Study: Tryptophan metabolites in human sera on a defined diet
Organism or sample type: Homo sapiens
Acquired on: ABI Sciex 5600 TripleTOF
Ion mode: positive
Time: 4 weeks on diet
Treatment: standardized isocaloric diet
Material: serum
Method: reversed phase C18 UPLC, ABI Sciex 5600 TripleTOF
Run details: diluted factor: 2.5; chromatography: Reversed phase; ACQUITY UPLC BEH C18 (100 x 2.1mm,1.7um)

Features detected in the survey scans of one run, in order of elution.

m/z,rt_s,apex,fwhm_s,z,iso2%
263.268,872,2.0e3,12,1,-
342.321,872,1.9e3,37,2,-
283.276,874,2.5e3,11,-,-
443.241,874,1.9e3,9,-,-
297.278,874,1.5e3,9,-,-
489.345,874,1.4e3,11,1,-
449.346,874,1.4e3,21,1,-
413.318,876,1.1e4,23,1,6
369.397,876,7.8e3,28,1,5
257.277,876,5.4e3,16,1,3
395.270,876,2.9e3,14,1,40
368.471,876,2.2e3,7,-,-
364.328,876,1.7e3,11,-,-
239.264,876,1.4e3,11,-,-
354.237,876,1.3e3,14,1,42
255.261,876,1.2e3,16,-,-
411.144,876,1.2e3,7,-,-
392.336,876,1.2e3,28,-,-
479.323,879,1.8e4,9,1,-
465.341,879,4.0e3,9,1,-
425.343,879,2.5e3,16,1,33
474.365,879,1.8e3,9,-,-
407.330,879,1.5e3,14,-,-
252.261,879,1.2e3,18,-,-
493.424,879,1.2e3,7,1,-
294.240,879,1.2e3,18,-,-
279.264,879,1.2e3,25,-,-
352.289,881,3.9e4,11,1,3
208.188,881,2.1e3,7,-,-
228.221,881,1.9e3,9,-,-
226.205,881,1.4e3,18,-,-
431.335,881,1.3e3,23,-,-
468.367,881,1.1e3,7,-,-
214.204,883,1.0e4,7,-,-
212.188,883,7.8e3,7,-,-
252.186,883,4.9e3,7,-,-
350.274,883,3.8e3,9,1,-
197.175,883,3.1e3,7,-,-
464.373,883,2.9e3,9,1,12
195.159,883,2.7e3,7,-,-
177.146,883,2.3e3,7,-,-
312.292,883,1.6e3,9,-,-
447.368,883,1.3e3,14,-,-
149.147,883,1.1e3,11,-,-
200.186,886,5.8e3,9,-,-
222.172,886,4.1e3,7,-,-
256.257,886,3.4e3,9,-,-
254.241,886,2.4e3,11,-,-
183.157,886,2.2e3,9,-,-
447.403,886,1.6e3,28,1,-
181.141,886,1.4e3,12,-,-
479.322,888,2.3e4,9,-,-
457.338,888,1.1e4,16,1,-
474.367,888,3.1e3,5,-,-
481.327,888,1.4e3,14,-,-
228.257,890,2.1e4,7,1,-
346.314,890,1.8e3,21,1,-
242.238,890,1.8e3,7,-,-
324.329,890,1.6e3,21,1,-
250.207,890,1.4e3,9,-,-
186.168,892,1.2e3,9,-,-
214.203,895,6.6e4,9,-,-
230.201,895,2.9e4,9,-,-
207.182,895,1.9e4,11,-,-
212.188,895,1.8e4,9,-,-
236.189,895,1.7e4,7,-,-
179.162,895,6.9e3,14,-,-
149.147,895,4.3e3,14,-,-
206.174,895,3.2e3,7,-,-
95.093,895,1.4e3,9,-,-
451.222,897,7.7e3,9,1,-
473.206,897,3.2e3,9,1,-
395.151,897,1.1e3,9,-,-
352.288,899,8.9e4,9,1,3
172.151,899,2.0e4,9,-,-
194.136,899,1.9e4,14,-,-
170.135,899,1.7e4,9,-,-
306.277,899,1.4e4,11,1,-
165.129,899,1.3e4,9,-,-
155.122,899,1.2e4,9,-,-
153.106,899,1.1e4,9,-,-
350.273,899,9.4e3,9,1,-
200.186,899,9.1e3,9,1,-
312.291,899,7.3e3,9,1,-
109.110,899,6.7e3,9,-,-
210.133,899,6.5e3,9,-,-
375.368,899,4.6e3,9,1,4
125.107,899,2.9e3,9,-,-
222.171,899,2.7e3,9,-,-
107.094,899,2.2e3,11,-,-
368.265,899,1.8e3,9,1,-
164.121,899,1.6e3,9,-,-
294.277,899,1.4e3,9,-,-
324.328,902,1.2e3,9,-,-
401.340,904,2.5e3,9,1,-
482.383,906,4.2e3,9,1,5
169.139,906,1.9e3,9,-,-
407.292,909,1.4e3,11,1,-
493.340,911,2.0e4,7,1,6
471.355,911,8.3e3,9,-,-
441.344,911,1.3e3,28,-,-
431.442,911,1.1e3,21,1,-
278.280,913,5.4e3,16,1,-
352.289,915,7.0e4,7,1,3
254.277,915,4.2e4,9,1,2
194.136,915,2.4e4,7,1,-
165.130,915,1.9e4,7,1,-
172.151,915,1.8e4,7,1,-
306.277,915,1.6e4,7,1,-
155.122,915,1.2e4,7,-,-
188.148,915,1.1e4,7,-,-
193.128,915,9.0e3,7,-,-
210.133,915,7.4e3,7,-,-
109.111,915,5.8e3,7,-,-
170.135,915,4.6e3,7,-,-
375.368,915,4.3e3,7,1,-
171.119,915,4.1e3,7,-,-
164.121,915,3.2e3,7,-,-
312.291,915,3.0e3,7,-,-
153.106,915,2.7e3,7,-,-
125.108,915,2.3e3,7,-,-
368.265,915,1.7e3,14,-,-
237.248,915,1.3e3,11,-,-
310.348,918,4.0e4,14,1,-
447.403,918,1.4e3,44,-,-
333.319,920,3.9e3,11,1,-
416.368,920,2.5e3,11,1,-
315.294,922,2.8e3,14,2,-
315.212,922,2.2e3,9,1,-
349.316,922,1.6e3,9,-,-
122.107,922,1.6e3,28,1,-
482.386,925,2.2e4,7,1,-
281.697,927,2.5e3,9,2,-
309.242,927,2.4e3,9,-,-
254.277,929,1.5e4,9,1,-
312.363,932,5.0e3,28,1,4
421.309,934,5.2e3,7,1,-
399.323,934,2.3e3,9,-,-
429.373,934,2.2e3,18,1,-
385.341,934,1.5e3,11,-,-
370.229,936,3.0e3,7,-,-
473.405,938,2.1e3,18,1,-
352.288,938,1.3e3,11,-,-
181.177,938,1.2e3,16,-,-
283.296,941,6.9e4,14,1,3
265.283,941,5.4e4,14,1,2
247.270,941,9.9e3,14,1,2
213.208,941,2.8e3,14,1,-
227.226,941,2.5e3,14,-,-
199.191,941,2.4e3,16,1,-
185.173,941,2.2e3,14,1,-
331.303,941,1.9e3,9,-,-
495.190,941,1.8e3,11,-,-
380.256,941,1.8e3,16,1,50
171.155,941,1.7e3,14,1,-
339.224,941,1.4e3,14,1,43
157.138,941,1.3e3,14,1,-
451.221,943,1.8e4,11,1,3
348.329,943,6.0e3,9,-,-
473.206,943,5.5e3,11,1,-
326.344,943,2.8e3,9,1,-
349.328,943,2.0e3,16,1,-
308.331,943,1.6e3,16,-,-
280.296,948,1.2e5,9,-,-
485.373,948,1.0e4,9,1,-
469.448,948,6.8e3,11,1,6
449.205,948,4.8e3,12,1,-
491.433,948,4.7e3,14,1,-
336.367,948,4.3e3,9,1,-
376.365,948,3.9e3,9,1,-
54.012,952,1.3e4,11,-,-
466.388,955,6.6e3,7,1,-
285.312,955,2.3e3,21,1,-
281.299,959,4.3e4,18,1,-
279.414,961,1.5e3,25,-,-
263.268,964,2.4e4,16,1,-
302.282,964,7.2e3,16,-,-
245.254,964,6.0e3,25,1,-
56.053,966,2.1e3,18,-,-
122.107,968,1.4e3,16,1,-
341.347,968,1.4e3,16,-,-
310.348,971,3.5e3,16,1,-
343.329,973,7.1e3,18,2,-
255.226,973,4.1e3,11,2,-
380.325,975,6.7e3,9,-,-
228.221,975,2.9e3,9,-,-
226.205,975,2.1e3,9,-,-
250.206,975,1.4e3,11,-,-
283.296,982,3.5e3,18,1,-
265.283,982,2.3e3,16,1,-
336.821,987,7.0e3,18,1,-
355.328,987,6.3e3,9,-,-
337.319,987,3.8e3,7,1,-
499.391,987,1.5e3,7,-,-
435.449,987,1.1e3,9,-,-
380.324,989,2.2e4,9,1,4
336.320,989,9.9e3,34,-,-
200.186,989,4.0e3,9,-,-
222.171,989,3.0e3,9,-,-
198.170,989,2.8e3,9,-,-
